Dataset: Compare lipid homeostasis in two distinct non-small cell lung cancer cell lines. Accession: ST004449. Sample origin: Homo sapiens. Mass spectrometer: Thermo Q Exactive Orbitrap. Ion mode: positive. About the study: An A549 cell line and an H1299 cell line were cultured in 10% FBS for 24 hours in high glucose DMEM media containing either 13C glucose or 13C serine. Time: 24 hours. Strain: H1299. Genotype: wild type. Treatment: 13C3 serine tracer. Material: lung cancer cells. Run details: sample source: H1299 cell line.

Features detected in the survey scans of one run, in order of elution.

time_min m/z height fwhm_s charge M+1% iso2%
13.30 739.5444 3.7e5 2 - - -
13.30 1525.1010 2.6e5 5 1 132 -
13.30 847.5436 2.4e5 4 - - -
13.30 1558.0763 2.4e5 6 - - -
13.30 846.7543 1.6e5 10 - - -
13.31 1535.1784 5.6e5 5 1 111 80
13.31 1501.1408 4.1e5 7 - - -
13.31 823.5440 3.1e5 8 - - -
13.31 608.5697 2.4e5 6 - - -
13.32 1550.1151 9.4e5 5 1 129 85
13.32 1574.1138 9.0e5 4 1 108 93
13.32 1532.0701 6.6e5 4 1 84 -
13.32 568.5348 4.2e5 6 1 55 -
13.32 1497.1633 4.1e5 4 1 128 69
13.32 1093.8901 4.0e5 5 - - -
13.32 1475.0852 3.3e5 3 1 79 -
13.32 625.5514 2.4e5 4 - - -
13.32 842.6379 2.2e5 7 - - -
13.32 960.7345 2.1e5 4 - - -
13.33 1534.0762 9.7e5 4 1 66 28
13.33 860.6071 6.6e5 9 - - -
13.33 794.5961 6.5e5 6 - - -
13.33 737.5312 5.1e5 7 - - -
13.33 707.5320 4.1e5 9 - - -
13.33 523.6004 4.0e5 7 - - -
13.33 872.7696 4.0e5 19 - - -
13.33 1510.0773 3.9e5 4 - - -
13.33 550.4911 3.0e5 7 - - -
13.33 1508.0695 2.8e5 7 1 87 -
13.33 563.5030 1.7e5 7 - - -
13.34 1643.1832 2.5e5 8 - - -
13.34 1572.0976 2.1e5 3 1 127 -
13.34 696.4939 2.0e5 5 - - -
13.35 545.4603 9.0e5 5 - - -
13.35 816.5539 5.4e5 6 - - -
13.35 765.5386 2.6e5 7 - - -
13.35 812.5400 2.0e5 6 - - -
13.35 509.5038 1.8e5 4 - - -
13.35 893.6116 1.2e6 6 1 65 -
13.35 736.5278 1.2e6 7 - - -
